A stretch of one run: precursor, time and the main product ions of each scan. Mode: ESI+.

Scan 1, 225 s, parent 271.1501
masses = np.array([253.139, 197.123, 113.061, 269.242, 137.092, 211.073, 171.032, 145.109, 259.026, 133.098, 153.127, 169.128, 219.018, 148.122])
heights = np.array([100, 67, 56, 49, 44, 44, 43, 42, 42, 39, 39, 39, 38, 38])

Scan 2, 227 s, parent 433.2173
masses = np.array([307.167, 107.046, 308.173, 187.109, 349.178, 379.193, 131.047, 361.184, 350.188, 159.078, 203.069, 171.078, 108.049, 233.091])
heights = np.array([100, 50, 30, 27, 27, 26, 24, 23, 18, 12, 11, 10, 10, 8])

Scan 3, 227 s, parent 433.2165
masses = np.array([307.172, 107.050, 187.114, 379.198, 349.181, 189.128, 361.179, 362.189, 173.064, 308.177, 380.189, 133.048, 227.138, 309.184])
heights = np.array([100, 61, 32, 31, 30, 30, 28, 27, 25, 24, 23, 22, 21, 20])

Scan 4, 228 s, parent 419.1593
masses = np.array([205.085, 265.107, 235.096, 167.072, 217.086, 173.058, 247.093, 401.161, 206.089, 383.152, 402.165, 330.105, 190.062, 187.076])
heights = np.array([100, 88, 73, 39, 35, 32, 31, 30, 25, 19, 16, 16, 13, 10])

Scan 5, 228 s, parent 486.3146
masses = np.array([103.076, 173.115, 453.246, 369.243, 469.295, 147.110, 85.067, 101.065, 241.144, 349.219, 181.057, 171.108, 397.310, 237.142])
heights = np.array([100, 91, 63, 60, 58, 57, 53, 52, 51, 51, 48, 48, 48, 47])

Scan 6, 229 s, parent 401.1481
masses = np.array([401.149, 217.092, 245.139, 167.068, 365.186, 279.105, 367.209, 97.067, 330.108, 383.147, 206.120, 265.145, 382.218, 383.263])
heights = np.array([100, 79, 66, 65, 55, 45, 42, 40, 39, 38, 37, 35, 35, 34])

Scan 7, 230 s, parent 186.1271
masses = np.array([186.130, 163.113, 167.107, 145.098, 107.057, 169.100, 164.122, 103.054, 182.122, 123.076, 127.091, 181.126, 164.101])
heights = np.array([100, 81, 29, 20, 17, 16, 16, 12, 12, 12, 11, 9, 7])

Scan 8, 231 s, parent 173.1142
masses = np.array([155.110, 95.087, 156.112, 137.102])
heights = np.array([100, 13, 11, 6])

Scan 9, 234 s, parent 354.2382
masses = np.array([103.076, 352.210, 147.102, 335.180, 337.229, 352.170, 235.064, 91.053, 151.075, 319.186, 124.087, 191.126, 274.180, 191.101])
heights = np.array([100, 92, 86, 51, 30, 28, 25, 24, 24, 21, 18, 18, 18, 17])

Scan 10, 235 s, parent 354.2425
masses = np.array([352.218, 147.102, 103.077, 191.129, 139.038, 231.012, 319.189, 104.079, 293.171, 253.171, 321.094, 211.131, 309.111, 133.092])
heights = np.array([100, 49, 44, 30, 25, 23, 22, 21, 17, 16, 16, 15, 15, 15])

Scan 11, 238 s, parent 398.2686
masses = np.array([398.274, 103.075, 396.244, 379.260, 363.246, 279.156, 104.084, 279.187, 101.044, 179.099, 171.105, 185.089, 147.052, 251.089])
heights = np.array([100, 28, 15, 12, 10, 9, 8, 8, 8, 8, 8, 8, 7, 7])

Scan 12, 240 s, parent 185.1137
masses = np.array([139.075, 163.113, 111.081, 157.091, 145.105, 83.087, 157.126, 103.051, 185.117, 140.077, 127.100, 93.076, 95.090, 129.094])
heights = np.array([100, 82, 64, 32, 22, 16, 16, 14, 13, 11, 10, 9, 9, 9])

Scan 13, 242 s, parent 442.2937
masses = np.array([442.300, 147.098, 103.074, 104.080, 227.130, 225.114, 241.146, 226.112, 99.042, 137.057, 183.105, 425.252, 425.230, 153.086])
heights = np.array([100, 29, 15, 15, 14, 14, 13, 12, 12, 11, 11, 11, 11, 11])

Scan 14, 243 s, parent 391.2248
masses = np.array([373.219, 217.146, 231.127, 355.213, 262.121, 389.191, 245.141, 171.105, 175.097, 203.128, 374.220, 143.107, 345.124, 127.117])
heights = np.array([100, 66, 50, 45, 34, 34, 32, 31, 26, 21, 21, 18, 17, 16])

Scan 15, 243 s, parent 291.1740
masses = np.array([273.169, 274.174, 217.138, 227.125, 153.091, 125.093, 230.153, 175.113, 110.061, 189.122, 107.089, 97.070, 187.051, 228.132])
heights = np.array([100, 21, 15, 10, 9, 6, 5, 5, 5, 5, 4, 4, 4, 4])

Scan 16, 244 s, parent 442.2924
masses = np.array([425.256, 103.075, 104.080, 275.069, 179.069, 409.281, 326.202, 255.090, 147.096, 313.137, 137.053, 195.130, 245.066, 197.092])
heights = np.array([100, 81, 63, 52, 50, 47, 46, 41, 40, 40, 38, 38, 38, 38])

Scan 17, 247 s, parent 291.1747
masses = np.array([273.169, 217.143, 227.126, 97.100, 274.173, 245.138, 125.095, 189.110, 199.132, 171.102, 153.088, 218.148, 171.136, 135.080])
heights = np.array([100, 38, 22, 20, 19, 19, 18, 13, 8, 7, 7, 6, 6, 6])

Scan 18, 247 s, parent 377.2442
masses = np.array([359.247, 217.143, 360.237, 162.069, 137.060, 205.128, 375.188, 255.090, 361.238, 331.124, 152.064, 357.232, 251.099, 347.099])
heights = np.array([100, 93, 37, 35, 24, 23, 22, 22, 22, 20, 20, 19, 18, 17])

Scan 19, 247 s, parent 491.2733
masses = np.array([491.278, 227.131, 489.246, 223.131, 203.025, 276.121, 365.249, 456.283, 229.140, 273.181, 101.061, 213.121, 267.177, 457.241])
heights = np.array([100, 7, 6, 4, 4, 4, 4, 4, 4, 4, 4, 4, 4, 4])

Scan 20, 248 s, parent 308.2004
masses = np.array([273.168, 217.143, 245.137, 227.129, 274.172, 171.097, 97.100, 273.123, 119.084, 199.136, 255.144, 199.121, 171.142, 291.176])
heights = np.array([100, 19, 17, 13, 12, 10, 8, 7, 7, 6, 6, 6, 5, 5])

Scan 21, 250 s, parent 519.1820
masses = np.array([116.072, 283.150, 278.185, 393.685, 133.065, 235.128, 253.143, 187.077, 501.228, 223.148, 191.088, 341.181, 261.103, 262.132])
heights = np.array([100, 86, 75, 72, 68, 66, 65, 64, 62, 61, 59, 58, 57, 56])

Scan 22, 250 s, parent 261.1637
masses = np.array([243.157, 151.076, 197.117, 152.084, 198.129, 203.145, 123.066, 215.069, 105.074, 121.058, 163.066, 124.080, 215.131])
heights = np.array([100, 77, 70, 12, 12, 9, 9, 8, 7, 7, 6, 4, 4])

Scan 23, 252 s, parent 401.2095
masses = np.array([401.215, 249.115, 179.070, 169.125, 189.124, 383.198, 151.103, 101.081, 145.081, 185.115, 213.115, 139.072, 305.174, 307.190])
heights = np.array([100, 19, 18, 15, 15, 14, 13, 12, 12, 12, 12, 11, 11, 11])

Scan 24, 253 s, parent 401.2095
masses = np.array([383.200, 399.196, 399.234, 245.133, 213.113, 217.141, 179.099, 157.082, 300.083, 139.074, 309.094, 354.194, 116.987, 177.122])
heights = np.array([100, 93, 79, 71, 64, 52, 51, 48, 46, 43, 43, 41, 40, 39])

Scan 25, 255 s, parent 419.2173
masses = np.array([401.217, 227.125, 213.112, 245.138, 231.124, 402.221, 171.102, 189.111, 246.139, 228.134, 214.114, 383.207])
heights = np.array([100, 51, 47, 35, 26, 23, 15, 11, 8, 7, 6, 6])

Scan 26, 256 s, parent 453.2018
masses = np.array([451.265, 239.126, 433.202, 240.121, 434.208, 95.052, 109.067, 308.197, 259.152, 298.195, 399.239, 235.132, 435.281, 341.206])
heights = np.array([100, 74, 23, 20, 18, 17, 16, 16, 16, 16, 15, 15, 14, 14])

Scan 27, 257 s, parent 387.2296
masses = np.array([387.235, 171.099, 125.094, 183.104, 369.219, 385.267, 370.214, 333.122, 181.079, 213.108, 109.063, 189.113, 165.096, 179.104])
heights = np.array([100, 33, 26, 15, 14, 11, 10, 10, 9, 9, 9, 9, 8, 8])

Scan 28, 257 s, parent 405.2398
masses = np.array([245.139, 387.236, 217.143, 369.227, 189.111, 171.101, 388.238, 227.125, 125.095, 97.100, 285.171, 228.131, 246.131, 190.123])
heights = np.array([100, 91, 88, 40, 38, 22, 22, 21, 19, 12, 12, 9, 7, 6])

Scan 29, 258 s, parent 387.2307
masses = np.array([189.117, 385.261, 183.108, 133.098, 189.092, 273.218, 385.199, 169.089, 186.132, 171.105, 215.102, 269.182, 313.208, 113.094])
heights = np.array([100, 61, 40, 35, 34, 33, 33, 33, 32, 31, 31, 31, 31, 30])

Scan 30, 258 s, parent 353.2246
masses = np.array([353.227, 351.210, 351.193, 181.082, 81.062, 237.107, 150.137, 270.178, 259.238, 159.122, 231.185, 293.131, 336.231, 123.087])
heights = np.array([100, 13, 13, 11, 8, 7, 6, 6, 6, 6, 6, 5, 5, 5])

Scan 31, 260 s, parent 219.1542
masses = np.array([127.111, 201.148, 202.152, 209.115, 139.064, 219.158, 128.116, 179.100, 183.132, 129.155, 203.770])
heights = np.array([100, 89, 16, 9, 8, 7, 6, 5, 4, 4, 4])

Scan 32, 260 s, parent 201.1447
masses = np.array([99.079, 125.097, 145.120, 183.133])
heights = np.array([100, 98, 70, 53])

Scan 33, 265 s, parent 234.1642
masses = np.array([217.144, 218.147, 199.135, 171.136, 125.096, 97.101])
heights = np.array([100, 17, 11, 11, 5, 4])

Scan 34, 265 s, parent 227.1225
masses = np.array([227.126, 189.102, 181.088, 167.143, 209.149, 171.103, 183.105, 127.107, 193.151, 209.112, 171.831])
heights = np.array([100, 26, 26, 24, 24, 20, 19, 19, 12, 11, 8])

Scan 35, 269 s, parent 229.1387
masses = np.array([229.140, 95.081, 156.034, 127.114, 128.112, 189.107, 175.137, 171.096, 193.163, 120.086, 181.124, 173.118, 123.082, 95.984])
heights = np.array([100, 19, 18, 14, 14, 14, 14, 13, 12, 12, 11, 10, 10, 4])

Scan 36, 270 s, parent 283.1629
masses = np.array([189.131, 107.048, 190.131, 147.077, 108.053, 97.065, 148.079, 211.096, 265.157, 185.051, 168.100, 201.088, 129.087, 167.136])
heights = np.array([100, 98, 22, 22, 22, 18, 17, 16, 16, 15, 15, 15, 14, 14])

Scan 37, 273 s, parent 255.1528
masses = np.array([195.142, 227.136, 209.122, 228.136, 237.232, 163.114, 181.124, 143.107, 236.116, 153.137, 163.099, 250.082, 191.105, 177.167])
heights = np.array([100, 85, 56, 43, 43, 42, 38, 36, 33, 32, 30, 30, 30, 29])

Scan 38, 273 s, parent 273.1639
masses = np.array([227.127, 255.162, 191.104, 181.125, 256.159, 209.116, 228.131, 163.114, 111.044, 173.093, 182.117, 111.116, 199.154, 112.036])
heights = np.array([100, 50, 35, 30, 26, 22, 22, 19, 15, 13, 12, 9, 9, 8])

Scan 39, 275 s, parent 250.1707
masses = np.array([157.100, 169.115, 131.065, 111.112, 193.083, 221.159])
heights = np.array([100, 99, 80, 77, 65, 42])

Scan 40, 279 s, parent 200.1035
masses = np.array([200.107, 125.096, 153.091, 123.083, 165.078, 97.100, 163.071, 163.159, 135.080, 172.140, 182.960, 184.072, 181.051])
heights = np.array([100, 21, 16, 13, 11, 11, 10, 10, 10, 8, 6, 6, 3])

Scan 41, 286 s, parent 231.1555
masses = np.array([231.157, 97.064, 121.101, 175.083, 203.097, 201.086, 167.105, 181.160, 204.130, 185.129, 216.022, 139.110, 212.035, 203.129])
heights = np.array([100, 18, 13, 12, 9, 9, 8, 8, 8, 5, 5, 4, 4, 3])

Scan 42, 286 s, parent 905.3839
masses = np.array([366.120, 419.222, 234.085, 427.164, 471.233, 747.227, 581.331, 293.078, 321.090, 179.030, 454.208, 379.247, 518.285, 120.060])
heights = np.array([100, 96, 95, 81, 80, 77, 76, 75, 74, 70, 69, 67, 66, 65])

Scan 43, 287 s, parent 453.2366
masses = np.array([453.241, 451.271, 209.111, 451.225, 267.123, 419.249, 196.122, 320.184, 451.152, 303.122, 339.222, 259.085, 392.273, 95.085])
heights = np.array([100, 24, 12, 9, 7, 6, 6, 6, 6, 6, 6, 5, 5, 5])

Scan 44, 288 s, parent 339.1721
masses = np.array([337.201, 293.130, 337.165, 257.191, 167.046, 295.158, 119.050, 191.102, 291.117, 177.053, 254.149, 112.082, 106.063, 216.063])
heights = np.array([100, 80, 48, 37, 36, 33, 28, 27, 26, 24, 24, 23, 22, 22])

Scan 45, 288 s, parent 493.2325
masses = np.array([493.239, 305.134, 491.262, 249.103, 158.105, 245.133, 235.156, 249.131, 415.239, 351.153, 285.109, 155.107, 181.124, 253.143])
heights = np.array([100, 22, 13, 10, 7, 7, 6, 6, 6, 6, 5, 5, 5, 5])

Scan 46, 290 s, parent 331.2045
masses = np.array([189.112, 313.202, 125.097, 171.097, 314.205, 143.101, 97.099, 107.086, 169.121, 266.204, 215.109, 295.188, 303.151, 172.097])
heights = np.array([100, 68, 41, 29, 27, 25, 15, 14, 12, 12, 12, 11, 11, 10])

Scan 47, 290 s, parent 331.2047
masses = np.array([189.110, 171.100, 313.197, 314.198, 125.097, 143.106, 91.052, 113.099, 121.092, 199.101, 279.242, 97.098, 181.116, 125.077])
heights = np.array([100, 55, 48, 28, 15, 9, 8, 8, 8, 8, 7, 7, 7, 7])

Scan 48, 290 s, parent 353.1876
masses = np.array([353.189, 351.219, 167.104, 337.204, 351.194, 293.143, 317.185, 165.086, 289.092, 295.039, 309.125, 334.179, 319.181, 289.181])
heights = np.array([100, 19, 18, 14, 14, 9, 7, 6, 6, 6, 6, 6, 5, 5])

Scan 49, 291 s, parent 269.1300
masses = np.array([223.136, 171.090, 179.103, 113.094, 245.044, 251.191, 267.196, 110.067, 124.117, 177.055, 205.158, 167.100, 223.183, 251.122])
heights = np.array([100, 37, 36, 33, 30, 29, 29, 27, 23, 23, 21, 20, 20, 20])

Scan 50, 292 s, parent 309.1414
masses = np.array([161.062, 275.198, 249.127, 289.182, 105.072, 307.194, 235.083, 291.119, 236.084, 293.206, 255.097, 307.242, 179.072, 251.166])
heights = np.array([100, 88, 62, 60, 58, 58, 55, 55, 55, 52, 50, 50, 48, 48])

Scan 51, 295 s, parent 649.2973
masses = np.array([155.069, 217.110, 173.082, 433.213, 647.340, 389.188, 647.408, 89.022, 647.239, 157.073, 605.275, 212.148, 217.145, 243.124])
heights = np.array([100, 72, 71, 63, 53, 44, 38, 35, 33, 32, 32, 32, 32, 32])

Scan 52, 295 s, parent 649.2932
masses = np.array([217.106, 173.080, 647.376, 647.309, 155.069, 349.212, 335.178, 229.118, 183.102, 433.206, 505.275, 297.182, 111.079, 265.102])
heights = np.array([100, 67, 61, 57, 46, 40, 33, 31, 28, 26, 26, 26, 25, 25])

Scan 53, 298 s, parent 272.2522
masses = np.array([254.248, 255.251, 236.231, 272.248, 97.102, 241.082, 209.032, 253.138, 153.080])
heights = np.array([100, 20, 11, 10, 5, 5, 4, 4, 4])

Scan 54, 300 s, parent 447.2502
masses = np.array([245.138, 259.155, 429.249, 227.129, 189.108, 447.246, 430.252, 203.131, 231.122, 227.086, 246.144, 123.047, 199.131, 125.098])
heights = np.array([100, 71, 60, 43, 20, 18, 17, 15, 14, 13, 11, 10, 9, 9])

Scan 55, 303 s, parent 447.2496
masses = np.array([429.248, 231.124, 273.171, 227.128, 430.246, 245.141, 274.176, 213.109, 171.100, 232.124, 259.153, 431.270, 139.070, 191.065])
heights = np.array([100, 76, 35, 28, 17, 16, 15, 13, 12, 11, 10, 9, 7, 6])

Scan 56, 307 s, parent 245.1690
masses = np.array([217.146, 209.187, 127.113, 111.074, 109.098, 135.121, 169.086, 199.168, 227.156, 123.074, 203.081, 219.134, 170.122, 155.142])
heights = np.array([100, 99, 95, 61, 60, 58, 55, 55, 51, 45, 36, 29, 29, 27])

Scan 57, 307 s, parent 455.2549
masses = np.array([453.241, 121.059, 227.062, 295.196, 439.239, 435.304, 237.116, 95.083, 263.164, 439.286, 302.201, 111.065, 126.064, 224.138])
heights = np.array([100, 58, 58, 38, 38, 37, 34, 33, 33, 31, 31, 30, 30, 30])

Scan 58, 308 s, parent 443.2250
masses = np.array([443.230, 399.176, 355.107, 151.117, 235.133, 215.093, 109.065, 182.972, 336.231, 173.096, 201.145, 441.204, 171.122, 440.279])
heights = np.array([100, 22, 20, 8, 7, 6, 6, 6, 6, 5, 5, 5, 5, 5])

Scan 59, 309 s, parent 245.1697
masses = np.array([101.055, 227.168, 223.089, 173.111, 85.063, 99.084, 121.094, 199.163, 163.103, 111.115, 181.122, 211.126])
heights = np.array([100, 96, 88, 85, 78, 68, 60, 59, 57, 56, 50, 25])

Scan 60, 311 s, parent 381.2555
masses = np.array([381.260, 379.243, 379.208, 183.107, 337.236, 306.144, 273.183, 175.088, 95.086, 328.228, 225.152, 157.109, 167.084, 364.254])
heights = np.array([100, 10, 6, 5, 5, 5, 5, 4, 4, 4, 4, 4, 4, 4])

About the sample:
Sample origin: Mus musculus
Instrument: maXis
Study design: Mice with atopic dermatitis model samples grouped G1 to G4 were analysed by LC-MS, alongside cultures of Staphylococcus aureus SA113 extracted with different solvents. Blanks and a standard mix were run for quality control.
Preparation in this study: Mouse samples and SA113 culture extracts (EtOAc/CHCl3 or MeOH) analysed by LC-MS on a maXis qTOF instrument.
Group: G2
Data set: Staphylococcus aureus SA113 - Mice atopic dermatitis experiments
Accession: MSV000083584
